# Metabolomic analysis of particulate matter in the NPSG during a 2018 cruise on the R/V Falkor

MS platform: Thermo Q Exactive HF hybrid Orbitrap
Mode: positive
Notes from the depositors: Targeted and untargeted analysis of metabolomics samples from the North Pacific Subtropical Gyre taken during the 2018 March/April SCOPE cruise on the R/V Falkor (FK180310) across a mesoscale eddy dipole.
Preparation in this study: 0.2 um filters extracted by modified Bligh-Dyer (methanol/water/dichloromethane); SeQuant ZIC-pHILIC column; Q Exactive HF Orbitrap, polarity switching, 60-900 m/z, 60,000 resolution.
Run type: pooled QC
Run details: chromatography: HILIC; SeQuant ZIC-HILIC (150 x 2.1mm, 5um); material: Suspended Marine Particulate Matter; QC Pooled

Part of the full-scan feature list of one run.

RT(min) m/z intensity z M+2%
16.27 152.082 3.5e4 - -
16.27 275.149 3.3e4 - -
16.28 240.022 1.5e5 - -
16.28 420.259 3.7e4 - -
16.30 95.050 9.1e4 - -
16.30 220.118 4.6e4 - -
16.30 145.934 3.5e4 - -
16.30 325.202 3.4e4 - -
16.31 394.244 3.3e4 - -
16.34 280.176 4.7e4 - -
16.34 437.997 4.5e4 - -
16.34 219.989 4.0e4 - -
16.34 350.181 3.9e4 - -
16.34 196.097 3.6e4 - -
16.42 157.122 4.0e4 - -
16.42 249.185 4.0e4 - -
16.44 316.212 3.9e4 - -
16.44 287.149 3.7e4 - -
16.44 108.081 3.6e4 - -
16.45 95.049 7.2e4 - -
16.45 315.180 4.3e4 - -
16.45 198.040 4.2e4 - -
16.45 313.165 4.0e4 - -
16.45 366.212 3.7e4 - -
16.45 165.114 3.4e4 - -
16.47 165.064 6.1e4 - -
16.47 382.244 5.4e4 - -
16.47 360.202 3.9e4 - -
16.47 228.232 3.6e4 - -
16.48 200.042 1.0e5 - -
16.48 241.155 4.4e4 - -
16.48 311.186 3.8e4 - -
16.48 178.123 3.4e4 - -
16.50 327.181 4.1e4 - -
16.50 207.138 4.0e4 - -
16.50 220.155 3.4e4 - -
16.50 137.133 3.3e4 - -
16.50 203.092 3.3e4 - -
16.51 279.159 4.0e4 - -
16.51 175.112 3.4e4 - -
16.53 253.180 4.7e4 - -
16.53 335.189 3.4e4 - -
16.54 207.102 4.3e4 - -
16.54 297.170 3.9e4 - -
16.54 75.100 3.4e4 - -
16.56 352.980 4.7e4 - -
16.56 332.170 3.6e4 - -
16.57 116.989 4.1e4 - -
16.57 227.212 3.7e4 - -
16.59 142.123 3.5e4 - -
16.59 115.095 3.3e4 - -
16.62 187.144 4.5e4 - -
16.62 96.045 4.5e4 - -
16.62 338.218 3.7e4 - -
16.62 406.244 3.6e4 - -
16.62 112.087 3.5e4 - -
16.62 237.112 3.4e4 - -
16.62 167.143 3.3e4 - -
16.64 219.990 3.5e4 - -
16.64 202.108 3.3e4 - -
16.67 232.984 4.7e4 - -
16.67 154.123 3.5e4 - -
16.68 95.050 8.4e4 - -
16.68 292.139 4.2e4 - -
16.68 184.105 3.9e4 - -
16.68 117.103 3.9e4 - -
16.68 277.199 3.7e4 - -
16.68 251.164 3.4e4 - -
16.70 84.045 3.3e4 - -
16.71 201.039 1.3e5 - -
16.71 141.006 9.0e4 - -
16.71 414.981 4.3e4 - -
16.71 83.086 3.7e4 - -
16.71 374.218 3.7e4 - -
16.71 210.113 3.4e4 - -
16.73 166.098 3.9e4 - -
16.73 126.035 3.3e4 - -
16.74 308.991 4.0e4 - -
16.74 336.326 3.5e4 - -
16.74 236.149 3.4e4 - -
16.74 222.149 3.3e4 - -
16.76 271.008 7.2e4 - -
16.79 198.149 3.8e4 - -
16.79 294.155 3.6e4 - -
16.79 166.144 3.2e4 - -
16.80 390.212 3.5e4 - -
16.80 284.295 3.3e4 - -
16.83 172.133 3.8e4 - -
16.85 261.134 4.3e4 - -
16.85 331.175 3.2e4 - -
16.88 176.122 1.2e5 - -
16.88 90.056 3.6e4 - -
16.90 161.133 3.6e4 - -
16.90 108.081 3.4e4 - -
16.91 165.064 6.1e4 - -
16.91 228.131 3.3e4 - -
16.94 294.191 3.9e4 - -
16.94 136.105 3.8e4 - -
16.94 185.154 3.6e4 - -
16.96 244.191 4.1e4 - -
16.97 316.176 5.2e4 - -
16.97 310.311 4.6e4 - -
16.97 246.134 4.2e4 - -
16.97 196.133 3.5e4 - -
17.00 219.990 3.7e4 - -
17.00 207.102 3.4e4 - -
17.00 134.999 3.3e4 - -
17.00 203.092 3.3e4 - -
17.00 132.066 3.3e4 - -
17.03 184.105 3.5e4 - -
17.05 238.115 4.4e4 - -
17.05 130.098 4.1e4 - -
17.05 202.108 3.5e4 - -
17.06 287.149 3.9e4 - -
17.08 165.128 3.8e4 - -
17.08 222.149 3.4e4 - -
17.09 207.138 3.7e4 - -
17.09 165.114 3.7e4 - -
17.12 187.144 3.6e4 - -
17.14 172.133 3.7e4 - -
17.15 501.914 4.9e4 - -
17.17 327.181 3.9e4 - -
17.17 136.076 3.3e4 - -
17.23 259.118 3.7e4 - -
17.25 160.097 3.5e4 - -
17.25 294.155 3.4e4 - -
17.26 229.107 4.6e4 - -
17.26 436.254 3.6e4 - -
17.28 292.139 4.3e4 - -
17.28 224.037 4.0e4 - -
17.28 224.128 3.7e4 - -
17.29 94.546 2.8e5 - -
17.29 219.990 3.7e4 - -
17.29 357.191 3.7e4 - -
17.31 142.048 3.3e4 - -
17.32 178.123 3.7e4 - -
17.34 167.143 3.8e4 - -
17.34 142.123 3.6e4 - -
17.34 166.098 3.4e4 - -
17.35 167.047 1.2e5 - -
17.35 277.199 4.1e4 - -
17.35 192.138 3.5e4 - -
17.35 334.223 3.4e4 - -
17.35 108.081 3.3e4 - -
17.35 196.097 3.3e4 - -
17.37 257.933 4.9e4 - -
17.37 227.212 3.6e4 - -
17.37 137.056 3.3e4 - -
17.37 212.938 3.2e4 - -
17.40 191.107 3.7e4 - -
17.45 251.164 3.6e4 - -
17.45 328.978 3.6e4 - -
17.46 103.956 1.3e5 - -
17.46 251.128 3.8e4 - -
17.48 198.040 3.6e4 - -
17.48 406.244 3.3e4 - -
17.51 217.007 3.4e4 - -
17.52 95.050 9.0e4 - -
17.52 85.029 3.4e4 - -
17.52 114.055 3.3e4 - -
17.57 95.546 4.2e4 - -
17.57 203.092 3.7e4 - -
17.57 199.181 3.3e4 - -
17.60 374.218 3.8e4 - -
17.60 187.144 3.4e4 - -
17.61 125.020 8.0e4 - -
17.63 337.205 3.5e4 - -
17.66 216.006 8.7e4 - -
17.66 284.295 3.6e4 - -
17.67 228.131 4.1e4 - -
17.67 287.149 3.5e4 - -
17.67 198.149 3.4e4 - -
17.69 165.064 6.4e4 - -
17.69 261.134 3.6e4 - -
17.72 232.191 4.0e4 - -
17.74 311.186 4.2e4 - -
17.74 217.007 3.5e4 - -
17.75 196.133 3.5e4 - -
17.75 316.176 3.5e4 - -
17.75 242.139 3.5e4 - -
17.75 149.133 3.4e4 - -
17.75 335.189 3.4e4 - -
17.75 222.149 3.3e4 - -
17.77 114.956 8.8e4 - -
17.78 114.055 3.4e4 - -
17.81 97.077 2.3e5 - -
17.81 98.072 2.0e5 - -
17.81 101.071 1.5e5 - -
17.81 103.087 1.5e5 - -
17.81 113.071 1.4e5 - -
17.81 140.082 1.4e5 - -
17.81 115.087 1.3e5 - -
17.81 130.098 1.2e5 - -
17.81 109.076 1.2e5 - -
17.81 130.967 8.6e4 - -
17.81 102.067 6.9e4 - -
17.81 152.082 6.7e4 - -
17.81 73.077 5.2e4 - -
17.81 166.098 4.9e4 - -
17.81 139.087 4.3e4 - -
